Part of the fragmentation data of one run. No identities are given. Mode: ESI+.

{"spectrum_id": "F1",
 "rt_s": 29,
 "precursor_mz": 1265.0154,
 "ms2": [[644.0085,100],[645.0319,13],[1091.0605,11],[968.5624,8],[829.6074,6],[915.1909,6],[478.7216,5],[1201.1010,5],[900.7589,5],[1045.6035,4],[1140.4486,4],[1173.7548,4]]}

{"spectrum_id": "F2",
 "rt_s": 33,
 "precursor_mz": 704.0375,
 "ms2": [[644.0101,100],[645.0092,28],[642.8125,4],[640.9977,4],[380.3776,3],[643.9109,3],[563.9865,2],[522.8561,2],[566.8131,2],[648.7573,2],[646.0201,2]]}

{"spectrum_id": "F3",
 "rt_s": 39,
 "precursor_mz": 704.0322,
 "ms2": [[644.0111,100],[645.0135,18],[644.9683,7],[646.0242,6],[622.0356,2]]}

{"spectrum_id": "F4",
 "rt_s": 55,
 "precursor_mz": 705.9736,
 "ms2": [[644.0111,100],[645.0094,17],[705.9738,17],[256.8421,4],[258.0095,3],[601.3678,3],[634.7401,3],[570.8570,3],[333.6965,2],[602.0391,2]]}

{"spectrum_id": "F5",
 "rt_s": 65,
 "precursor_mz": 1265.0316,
 "ms2": [[644.0130,100],[645.0211,25],[646.0125,19],[644.9681,14],[1144.6501,8],[892.2627,7],[216.9225,7],[1070.4299,7],[645.4393,7],[1069.1774,7],[1004.9899,5],[931.7014,5],[1067.5515,5],[1197.2689,5],[1217.5557,5],[1156.6384,4],[644.9149,4],[1122.8691,4],[1025.5717,3],[648.0671,3]]}

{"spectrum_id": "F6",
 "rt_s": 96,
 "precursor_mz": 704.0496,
 "ms2": [[644.0101,100],[645.0175,16],[646.0284,5],[269.9604,3],[482.8214,3],[645.9464,3],[643.9351,3],[582.0273,2],[86.9120,2],[602.0236,2],[392.8756,2],[582.8536,2]]}

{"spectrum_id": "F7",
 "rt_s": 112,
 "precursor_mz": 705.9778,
 "ms2": [[644.0130,100],[645.0140,26],[705.9760,11],[84.0821,4],[643.9442,2],[563.1023,2]]}

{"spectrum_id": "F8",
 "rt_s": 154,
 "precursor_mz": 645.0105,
 "ms2": [[642.9960,100],[163.0033,82],[558.7574,75],[481.0232,67],[226.9010,65],[388.9260,65],[558.4028,65],[382.7648,59],[524.8545,55],[542.6828,53],[586.2021,51],[526.8533,49],[255.7329,47],[282.9405,47],[316.8759,47],[462.7997,47],[520.8401,47],[542.0051,45],[460.8092,43],[643.3336,39],[520.9702,37],[580.9597,37]]}

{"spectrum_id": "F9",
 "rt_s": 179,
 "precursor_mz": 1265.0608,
 "ms2": [[644.0090,100],[1219.3359,13],[322.9669,12],[390.9196,12],[1062.2365,11],[1152.1643,11],[645.0181,10],[1150.2386,10],[968.2406,10],[984.7798,9],[886.7023,8],[644.1849,8],[646.0298,8],[866.7270,7],[1212.5238,7],[980.7437,7],[226.9511,7],[643.8706,6],[1150.7180,6],[836.6638,6],[782.8525,5],[962.4125,5]]}

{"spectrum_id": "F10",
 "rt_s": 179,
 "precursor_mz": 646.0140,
 "ms2": [[644.0134,100],[643.9540,11],[426.8168,5],[456.9387,4],[349.0143,3],[520.7910,3],[557.9478,3],[274.8784,3],[410.9130,3],[563.0551,3],[272.7989,2],[559.2736,2],[443.8738,2],[351.7816,2],[514.8333,2],[536.8387,2],[603.0482,2]]}

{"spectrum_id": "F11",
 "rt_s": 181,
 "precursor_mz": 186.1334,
 "ms2": [[163.1172,100],[145.1066,35],[127.0942,23],[186.1318,16],[161.1007,15],[107.0542,14],[75.0300,12],[144.9887,11],[183.1269,10],[181.1246,10],[163.0801,10],[163.0001,8],[162.0993,8],[164.1144,8],[128.0564,8],[131.9760,6],[142.9949,6]]}

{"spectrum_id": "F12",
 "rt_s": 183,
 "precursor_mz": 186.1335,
 "ms2": [[163.1147,100],[145.1009,36],[181.1270,36],[186.1347,20],[182.1322,12],[75.0270,11],[127.0951,11],[107.0525,10],[98.9511,5]]}

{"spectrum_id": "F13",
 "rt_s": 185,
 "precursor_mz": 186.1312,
 "ms2": [[163.1167,100],[164.1198,29],[181.1261,24],[145.1065,16],[77.0088,11],[117.0008,11],[164.0583,9],[143.1177,8],[181.0912,8],[75.0269,8],[127.0938,8],[83.0867,7],[99.0634,4]]}

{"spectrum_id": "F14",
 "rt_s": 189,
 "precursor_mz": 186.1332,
 "ms2": [[163.1149,100],[181.1238,25],[127.0951,21],[186.1306,15],[145.1035,13],[89.0433,13],[144.9890,12],[143.9637,8],[90.0486,8],[121.0678,8],[75.0267,7],[164.1213,7],[161.0961,6],[128.0927,6],[107.0545,4]]}

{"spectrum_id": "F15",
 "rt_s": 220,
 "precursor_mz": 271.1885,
 "ms2": [[271.1881,100],[249.1057,11],[213.9910,10],[97.0669,9],[242.9474,9],[255.1586,9],[195.1424,9],[213.1203,8]]}

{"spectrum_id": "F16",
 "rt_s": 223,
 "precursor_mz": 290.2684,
 "ms2": [[290.2713,100],[242.2496,28],[82.9501,16],[288.2492,13],[248.8943,9],[218.8655,7],[220.9372,7],[190.9333,6]]}

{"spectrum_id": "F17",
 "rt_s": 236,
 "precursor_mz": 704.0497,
 "ms2": [[644.0074,100],[645.0222,48],[513.1334,13],[633.0112,12],[444.7798,10],[279.0437,9],[416.7682,9],[531.7011,9],[550.8346,8],[398.7851,8],[536.8071,8],[583.0950,8],[685.9675,8],[678.0303,8],[334.8849,7],[506.7599,7],[586.8530,7],[135.0087,7],[406.8693,6],[431.0177,6],[466.8108,6],[697.0681,6]]}

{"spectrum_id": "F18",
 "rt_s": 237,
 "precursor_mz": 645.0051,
 "ms2": [[645.0103,100],[386.8918,41],[244.9732,38],[460.9951,37],[498.5997,36],[620.9689,31],[533.8757,29],[508.8246,27],[80.9487,23],[537.1390,23],[537.9126,23],[460.9195,22],[604.8311,22],[490.0227,21],[521.1004,21],[561.8686,21],[577.0584,19]]}

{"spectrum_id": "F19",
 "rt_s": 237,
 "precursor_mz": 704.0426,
 "ms2": [[644.0102,100],[168.0425,12],[646.0096,11],[474.1978,10],[156.0798,8],[634.9475,8],[662.8874,8],[311.0013,8],[643.6995,8],[550.7567,8],[228.9738,7],[416.8029,7],[614.1244,7],[477.0731,7],[228.8949,6],[662.9901,6],[667.0507,6],[336.9290,6],[466.8073,5],[516.9708,5],[646.8511,5],[255.0605,5]]}

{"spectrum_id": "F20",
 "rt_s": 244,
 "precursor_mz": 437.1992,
 "ms2": [[140.0055,100],[318.8956,100],[80.9468,95],[303.1183,90],[275.1425,88],[392.7881,85],[161.9923,83],[161.0933,71],[82.9308,68],[290.8683,68],[292.9465,68],[314.8612,63],[208.9230,56],[359.8712,54],[398.8757,54],[433.2270,49],[380.0013,44],[262.1759,41],[368.0121,41]]}

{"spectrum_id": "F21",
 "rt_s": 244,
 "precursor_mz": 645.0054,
 "ms2": [[387.4789,100],[338.8050,95],[398.8262,95],[118.9925,89],[340.8076,87],[584.2581,87],[498.6560,78],[645.0044,78],[384.7586,76],[544.0989,70],[467.8329,68],[621.8788,68],[458.8466,65],[509.7154,65],[510.8562,62],[605.0096,57],[448.8293,51],[562.7350,51]]}

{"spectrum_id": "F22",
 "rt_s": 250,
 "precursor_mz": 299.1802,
 "ms2": [[299.1847,100],[109.1030,11],[203.0674,10],[80.9510,9],[282.2861,8],[251.9600,8],[139.0784,7],[270.9282,7],[179.1365,7],[107.0007,7]]}

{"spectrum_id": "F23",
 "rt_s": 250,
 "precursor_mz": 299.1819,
 "ms2": [[299.1860,100],[253.1798,11],[245.2336,6],[243.2163,5],[254.1818,4],[254.0959,4],[178.8738,4],[281.2580,3]]}

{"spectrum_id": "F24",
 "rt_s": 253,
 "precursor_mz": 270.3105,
 "ms2": [[186.2238,100],[200.9654,19],[180.1239,18],[211.0645,15],[242.9201,14]]}

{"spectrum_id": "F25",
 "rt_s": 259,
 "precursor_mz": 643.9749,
 "ms2": [[620.0512,100],[525.7725,80],[356.8350,76],[528.8315,76],[293.8226,70],[577.1687,68],[474.7760,66],[291.0663,62],[438.8953,62],[316.7903,56],[197.0911,54],[507.8132,54],[175.0358,52],[524.9944,50],[524.7306,48],[545.9869,46],[596.7281,46],[211.0869,44],[462.8470,42],[525.8703,42],[343.0812,40],[554.7758,32]]}

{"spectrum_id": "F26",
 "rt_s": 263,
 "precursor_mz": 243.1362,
 "ms2": [[243.1360,100],[207.0128,11],[130.9885,10],[109.0685,10],[82.9456,5]]}

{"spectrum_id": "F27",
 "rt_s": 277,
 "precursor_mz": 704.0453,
 "ms2": [[644.0109,100],[645.0071,27],[645.0540,15],[512.7379,14],[643.8931,13],[606.8518,13],[288.7950,10],[646.0132,9],[513.5778,8],[663.5550,8],[701.5430,8],[330.9976,8],[369.2671,7],[421.7448,7],[380.7544,7],[516.5526,7],[643.9463,7],[492.8215,6],[588.9633,6],[140.9011,6],[347.1118,5],[443.0985,5]]}

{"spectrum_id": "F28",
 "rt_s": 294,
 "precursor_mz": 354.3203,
 "ms2": [[331.3069,100],[332.3068,52],[77.0076,51],[313.2936,36],[75.0284,22],[113.0792,20],[131.0863,18],[295.2837,14],[95.0120,14],[295.1608,12],[314.3120,12],[349.3041,12],[212.1549,11],[230.1400,11],[200.8588,10],[132.0935,9],[243.2019,9],[97.1014,8],[125.1349,8],[333.2846,8],[114.8989,8],[333.3920,8]]}

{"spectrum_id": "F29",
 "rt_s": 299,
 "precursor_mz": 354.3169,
 "ms2": [[331.3006,100],[313.2909,74],[354.3214,44],[295.2788,24],[117.0772,18],[147.0829,18],[149.1023,18],[332.3048,16],[280.2402,15],[131.0904,12],[314.2497,12],[148.0869,11],[315.3098,11],[135.0935,11],[137.0268,11],[99.0632,11],[247.2017,11],[118.0784,10],[98.1055,10],[95.0204,10],[113.1341,10],[161.0974,10]]}

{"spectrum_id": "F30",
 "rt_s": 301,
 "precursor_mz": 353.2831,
 "ms2": [[331.3055,100],[332.3054,52],[349.3148,32],[147.0863,31],[313.3031,26],[314.2980,22],[77.0054,21],[295.2954,20],[95.0190,14],[99.0642,13],[131.0895,13],[145.1038,13],[117.0735,11],[169.1400,8],[333.3100,8],[113.0788,8],[149.0778,8],[306.0801,7],[181.1893,7],[353.2809,7],[291.2316,7],[159.1097,6]]}

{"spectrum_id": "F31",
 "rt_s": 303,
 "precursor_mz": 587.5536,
 "ms2": [[587.5467,100],[300.1460,13],[336.2531,12],[128.9608,10],[547.0113,10],[256.1478,9],[468.9519,8],[283.1696,8],[533.3568,8],[449.9277,7],[534.0532,7],[553.8095,7],[228.8931,7],[559.0068,7],[101.9899,6],[552.9736,6],[464.8109,6],[484.9470,6],[526.7073,6],[585.4478,5],[503.2698,5],[209.1081,5]]}

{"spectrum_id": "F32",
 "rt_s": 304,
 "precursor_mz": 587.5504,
 "ms2": [[587.5470,100],[530.3005,13],[416.9533,9],[117.0724,9],[544.6611,8],[219.1776,8],[463.1833,8],[236.0618,7],[294.7937,7],[550.1090,7],[585.8677,6],[318.9099,5],[393.8000,5],[343.2292,5],[519.8912,5],[547.0361,5],[544.7630,4]]}

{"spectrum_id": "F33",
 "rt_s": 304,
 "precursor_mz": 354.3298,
 "ms2": [[331.3037,100],[313.2962,36],[349.3135,22],[147.0866,20],[332.3064,17],[295.2818,13],[113.0758,12],[131.0881,12],[77.0088,11],[314.2956,10],[97.0494,8],[143.1052,7],[227.2326,7],[111.0629,7],[154.1019,7],[331.0874,7],[336.2898,7],[83.0880,7],[313.2222,7],[352.3615,7],[231.1216,6],[114.0812,6]]}

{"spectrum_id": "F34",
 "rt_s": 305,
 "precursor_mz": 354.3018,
 "ms2": [[331.3017,100],[313.2925,39],[111.1191,21],[131.0890,17],[147.0821,15],[332.3023,15],[77.0083,15],[303.2645,14],[333.3121,14],[125.0870,13],[125.1357,13],[95.0170,12],[331.1677,11],[85.1040,11],[207.0790,11],[107.0514,10],[309.8952,10],[150.1001,10],[209.1403,10],[308.8979,10],[221.1965,10],[132.9747,9]]}

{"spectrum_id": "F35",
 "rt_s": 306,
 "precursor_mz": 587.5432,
 "ms2": [[173.0864,100],[491.7411,86],[472.2308,66],[475.9981,62],[200.9593,61],[586.0407,59],[319.0503,55],[288.8557,52],[331.3069,52],[286.1289,48],[334.8733,45],[361.8322,39],[363.7875,39],[490.8742,39],[405.0717,37],[570.2930,37],[484.7154,33],[585.2186,33],[321.7704,30],[528.6420,30],[377.7943,28],[523.9912,28]]}

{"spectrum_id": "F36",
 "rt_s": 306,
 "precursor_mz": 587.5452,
 "ms2": [[587.5452,100],[468.1310,13],[187.1473,11],[322.8075,10],[330.8603,9],[403.2633,9],[178.9009,8],[291.2262,7],[281.8425,6],[413.7827,6],[567.2456,6],[299.1442,5]]}

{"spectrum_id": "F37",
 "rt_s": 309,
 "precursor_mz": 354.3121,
 "ms2": [[331.3019,100],[354.3172,65],[332.3056,44],[313.2918,39],[349.3137,30],[314.2921,20],[147.0845,20],[295.2794,17],[113.0825,16],[229.0831,14],[77.0075,13],[107.0561,13],[95.0195,13],[99.0624,11],[141.1131,11],[338.3564,11],[115.0748,10],[145.1100,10],[83.0874,10],[315.2950,10],[117.0778,10],[96.0257,9]]}

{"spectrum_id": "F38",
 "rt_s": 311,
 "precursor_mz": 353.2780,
 "ms2": [[331.3026,100],[313.2923,29],[147.0869,16],[75.0292,14],[131.0895,13],[349.3087,11],[332.3125,9],[333.3087,6],[193.0798,6],[149.0936,5],[351.1796,5],[296.2843,5],[99.0632,5],[268.1675,5],[295.2859,5],[77.0438,4],[78.0059,4],[77.0093,4],[163.1532,4],[314.2989,4],[297.8554,4],[145.1073,4]]}

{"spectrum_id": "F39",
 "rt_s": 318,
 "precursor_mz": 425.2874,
 "ms2": [[425.2897,100],[380.7800,12],[377.3765,10],[307.2260,9],[320.6839,9],[138.1324,8],[190.0181,8],[393.9971,8],[398.1666,8],[385.1902,7],[317.8510,7],[339.3270,6],[351.1776,5]]}

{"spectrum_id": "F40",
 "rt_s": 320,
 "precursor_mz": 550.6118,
 "ms2": [[346.1117,100],[89.0608,87],[548.6136,85],[353.2553,78],[356.3057,70],[548.8212,70],[489.7878,61],[547.5115,54],[237.1515,52],[476.8365,50],[326.2684,48],[403.0458,48],[299.3484,46],[418.9718,46],[384.6967,43],[429.9945,43],[80.9404,41],[252.0298,39],[548.4928,37],[459.6602,35],[526.1930,35]]}

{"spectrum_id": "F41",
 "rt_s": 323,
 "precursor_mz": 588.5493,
 "ms2": [[588.5494,100],[144.0778,15],[252.8144,13],[505.7025,11],[568.4246,9],[415.0676,9],[532.8143,9],[586.6229,8],[382.7426,8],[434.7675,8],[272.9814,8],[519.9067,8],[277.2133,7],[326.8886,7],[300.1588,7],[586.0792,7],[418.9931,6],[574.5396,6],[420.7163,6],[453.3257,5],[398.7260,5],[250.8997,5]]}

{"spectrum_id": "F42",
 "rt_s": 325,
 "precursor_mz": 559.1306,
 "ms2": [[559.1283,100],[80.9523,10],[551.7918,8],[112.0986,8],[359.0524,7],[252.7916,7],[556.1851,7],[493.6500,7],[358.0770,6],[399.9770,6],[519.7260,6],[220.9336,6],[301.0595,6],[361.0818,6],[378.2428,6],[501.3820,5],[360.0341,5],[239.8874,5],[355.0731,5],[373.0982,5],[496.2896,5],[356.0637,5]]}

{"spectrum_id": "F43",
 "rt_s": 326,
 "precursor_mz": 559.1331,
 "ms2": [[559.1323,100],[373.1055,5],[301.0560,3],[219.8595,2],[212.9935,2],[520.2515,2],[374.1057,2],[358.0706,2],[223.0654,2],[198.8623,1],[521.1204,1],[441.3101,1],[220.9228,1],[372.1083,1],[463.2729,1],[307.1079,1],[384.7359,1],[200.8596,1],[237.1156,1],[512.0270,1],[224.0621,1],[301.1993,1]]}

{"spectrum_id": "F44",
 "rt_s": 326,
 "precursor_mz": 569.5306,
 "ms2": [[569.5349,100],[566.5629,28],[567.5717,11],[392.8789,11],[299.3083,10],[311.3120,10],[254.8082,9],[567.3588,9],[253.0979,9],[264.2707,9],[283.2964,8],[565.5650,8],[531.3240,8],[244.8480,8],[200.9071,7],[566.1155,7],[269.0923,7],[282.2989,6],[467.2104,6],[567.4344,6],[401.2843,6],[421.2605,6]]}

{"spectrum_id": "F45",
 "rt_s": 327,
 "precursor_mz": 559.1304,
 "ms2": [[559.1319,100],[223.0688,7],[489.1584,4],[351.8510,4],[355.0694,4],[375.1151,4],[357.0721,3],[546.1169,3],[537.6880,3],[507.8211,3],[295.9416,3],[519.2596,3],[211.0963,3],[356.0627,3],[551.0065,3],[557.4164,3],[213.9954,2],[226.9481,2],[302.2068,2],[266.9961,2],[268.9991,2],[297.0365,2]]}

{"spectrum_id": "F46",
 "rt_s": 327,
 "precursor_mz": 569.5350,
 "ms2": [[569.5375,100],[283.2834,27],[317.2526,16],[566.5718,15],[310.3241,12],[437.3582,12],[567.5743,11],[300.3076,11],[299.3156,10],[341.2731,9],[90.9779,9],[91.0255,8],[397.7989,8],[564.3926,8],[198.8671,8],[455.1332,7],[282.2818,7],[311.3054,7],[313.3251,7],[331.3214,7],[546.1141,7],[566.3964,6]]}

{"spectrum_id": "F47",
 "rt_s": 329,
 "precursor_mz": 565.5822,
 "ms2": [[310.3121,100],[327.3376,83],[299.3063,70],[282.2797,39],[311.3113,35],[281.2900,20],[137.1000,14],[456.9008,14],[284.2632,13],[90.9760,13],[337.8635,13],[418.1728,13],[300.3026,11],[312.3259,11],[524.8768,11],[191.0427,10],[283.2807,10],[283.6878,9],[284.2879,9],[190.9062,8],[510.1406,8],[563.4482,8]]}

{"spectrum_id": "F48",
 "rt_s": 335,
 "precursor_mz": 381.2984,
 "ms2": [[221.1228,100],[378.7828,88],[205.9589,81],[379.2913,73],[191.1039,71],[379.2161,71],[322.8624,69],[348.3861,62],[188.9830,54],[378.2583,54],[338.3344,50],[263.1943,48],[189.0084,44],[297.2130,44],[123.9380,37],[351.7315,31]]}

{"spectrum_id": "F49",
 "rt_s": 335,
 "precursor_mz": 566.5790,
 "ms2": [[310.3126,100],[282.2797,39],[299.3055,34],[327.3341,29],[309.3236,25],[281.2966,20],[328.3409,16],[311.3091,11],[283.2823,9],[564.6045,9],[322.9591,8],[328.3672,8],[480.0175,8],[368.7486,7],[403.1419,7],[564.3139,7],[80.9497,6],[508.4391,6],[499.9525,6],[284.2925,6],[300.3094,6],[310.2643,6]]}

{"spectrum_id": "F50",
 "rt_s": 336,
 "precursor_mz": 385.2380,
 "ms2": [[385.2380,100],[338.3483,16],[218.9957,12],[383.3178,12],[312.9426,11],[233.8989,10],[187.8920,9],[337.4005,9],[212.1868,8],[338.2698,8],[340.8604,7],[383.2846,7],[303.3021,5]]}

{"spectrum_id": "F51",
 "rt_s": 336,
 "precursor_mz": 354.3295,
 "ms2": [[331.3014,100],[313.2933,43],[332.3039,29],[314.3009,18],[129.0746,18],[131.0907,18],[331.2651,15],[117.0727,15],[79.0219,12],[99.0653,11],[147.0802,10],[77.0076,10],[295.2816,10],[132.0925,10],[223.1022,8],[238.1022,7],[101.0460,7],[296.2903,7],[135.0850,6],[142.1118,6],[307.8943,6],[127.0946,6]]}

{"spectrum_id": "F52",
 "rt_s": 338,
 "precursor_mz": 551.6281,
 "ms2": [[551.6287,100],[543.6118,14],[266.8273,12],[272.8394,11],[292.8698,11],[182.8992,10],[422.2520,10],[502.7607,9],[402.7253,8],[368.8476,8],[82.1085,7],[282.2786,7],[313.0891,7],[416.7827,7],[284.8084,6],[431.2077,6],[287.1415,6],[404.7492,6],[253.0469,6],[293.1727,6],[387.1816,5],[224.8833,5]]}

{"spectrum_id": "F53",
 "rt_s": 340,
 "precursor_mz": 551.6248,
 "ms2": [[177.1306,100],[512.2925,86],[211.0923,84],[268.8403,84],[386.3299,82],[309.2725,80],[385.2713,80],[219.0913,75],[359.1845,73],[296.2698,70],[227.2038,61],[241.9897,61],[513.2511,59],[261.8354,57],[298.3422,55],[548.8317,55],[423.1044,50],[317.0474,48],[548.3633,48],[481.9753,43],[548.6483,43],[549.4479,43]]}

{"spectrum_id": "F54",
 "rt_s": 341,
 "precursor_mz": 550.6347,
 "ms2": [[550.6326,100],[547.3580,15],[226.9472,8],[431.2762,6],[479.2266,6],[298.3461,5],[80.9494,5],[274.0929,5],[534.1371,5],[166.0624,5],[276.9027,5],[381.2994,5],[219.1369,5],[335.8565,4],[412.9739,4],[548.8235,4],[446.7156,4],[544.8781,4],[260.8745,4],[486.1257,4],[524.1715,4],[388.7707,4]]}

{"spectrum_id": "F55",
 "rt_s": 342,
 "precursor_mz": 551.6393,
 "ms2": [[551.6317,100],[256.9649,8],[311.2950,7],[320.2203,7],[80.9454,7],[235.7568,7],[436.9759,7],[408.3087,7],[298.0134,6],[324.8098,6],[294.7936,6],[471.3538,6],[549.3480,6],[503.8488,6],[171.0995,5],[184.8986,5],[491.1908,5],[521.7231,4],[266.1531,4],[533.0664,4],[354.2670,4]]}

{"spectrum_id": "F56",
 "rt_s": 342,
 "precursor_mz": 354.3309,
 "ms2": [[331.3045,100],[332.3065,41],[313.2923,40],[131.0948,18],[349.3188,18],[295.2756,14],[77.0070,14],[95.0172,13],[149.0932,11],[145.1070,10],[181.0099,10],[107.9693,9],[315.2913,8],[279.1385,7],[253.1512,6],[295.3077,6],[101.0785,6],[111.0618,6],[75.0276,6],[195.1005,6],[253.2382,6],[332.9104,6]]}

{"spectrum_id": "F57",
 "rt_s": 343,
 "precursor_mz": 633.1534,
 "ms2": [[633.1476,100],[355.0711,10],[372.0955,9],[458.8209,8],[546.6894,7],[586.4214,6],[585.1570,6],[242.2129,6],[373.7039,6],[418.6517,6],[115.0732,5],[82.9462,5],[93.0674,5],[225.0607,5],[287.0040,5],[223.0659,5],[432.1093,5],[342.7736,5],[631.5684,5],[356.0739,4],[490.3165,4],[284.8179,4]]}

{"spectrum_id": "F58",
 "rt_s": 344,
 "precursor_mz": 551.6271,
 "ms2": [[551.6266,100],[183.9672,12],[198.0675,12],[492.6862,12],[448.7036,11],[534.4103,10],[384.8291,10],[296.2957,10],[325.8514,9],[269.0742,9],[235.8549,8],[298.3506,8],[292.1936,7],[391.0938,7],[487.0405,7],[371.1037,6],[549.4999,6],[238.9092,6],[250.9155,6],[481.2790,6],[355.0710,5],[549.4505,5]]}

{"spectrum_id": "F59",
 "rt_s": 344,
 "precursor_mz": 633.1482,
 "ms2": [[633.1511,100],[373.1003,8],[223.0675,5],[372.1019,5],[285.0068,5],[356.0647,3],[371.1004,3],[358.0691,3],[448.1214,3],[225.0587,2],[226.0567,2],[374.9039,2],[420.7055,2],[357.0735,2],[224.0639,2],[360.0277,2],[355.0381,2],[217.8868,2],[362.8705,1],[375.0981,1],[281.0582,1],[282.0455,1]]}

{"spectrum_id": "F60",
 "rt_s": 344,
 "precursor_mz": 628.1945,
 "ms2": [[355.0696,100],[371.1026,98],[223.0617,54],[372.1018,37],[299.0603,33],[445.1214,26],[357.0635,25],[356.0740,24],[359.0296,24],[285.0108,22],[281.0497,21],[373.0843,20],[225.0458,15],[287.0117,14],[297.0858,11],[429.0956,11],[446.1239,10],[431.0939,9],[268.0007,9],[286.0065,9],[358.0783,9],[375.0897,9]]}

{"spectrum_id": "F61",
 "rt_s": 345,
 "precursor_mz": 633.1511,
 "ms2": [[633.1501,100],[357.0706,6],[373.0995,6],[371.1010,4],[82.9443,3],[225.0605,3],[283.0271,2],[300.0622,2],[356.0708,2],[224.0631,2],[226.0555,2],[355.0674,2],[631.3603,2],[432.1137,2],[545.6829,2],[297.0808,2],[301.0687,2],[168.0604,1],[226.0430,1],[428.7311,1],[463.1465,1],[476.6606,1]]}

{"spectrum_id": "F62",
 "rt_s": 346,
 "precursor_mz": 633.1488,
 "ms2": [[633.1477,100],[373.0960,9],[566.2520,6],[374.0969,6],[630.5690,5],[446.1272,5],[163.0726,5],[269.9862,5],[302.8243,4],[429.0837,4],[388.9396,4],[198.1818,4],[272.9915,4],[299.0793,4],[224.0674,4],[315.1336,4],[225.0629,4],[305.1187,4],[631.4973,4],[162.9086,4],[372.1195,4],[357.0622,3]]}

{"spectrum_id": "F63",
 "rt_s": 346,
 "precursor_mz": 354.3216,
 "ms2": [[331.3015,100],[354.3188,46],[332.3082,32],[313.2964,30],[77.0073,22],[101.0421,20],[349.3099,19],[131.0840,18],[117.0740,15],[296.3056,15],[95.0171,12],[314.2969,11],[114.0858,11],[258.8620,11],[120.0485,10],[249.2644,10],[166.0803,10],[144.0204,9],[93.0374,9],[265.3129,8],[127.1478,8],[337.1997,8]]}

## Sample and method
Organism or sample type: Homo sapiens
Acquired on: maXis
Study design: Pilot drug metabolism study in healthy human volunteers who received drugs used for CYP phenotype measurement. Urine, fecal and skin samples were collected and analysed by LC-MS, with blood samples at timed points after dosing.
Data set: DrugMetabolism
Accession: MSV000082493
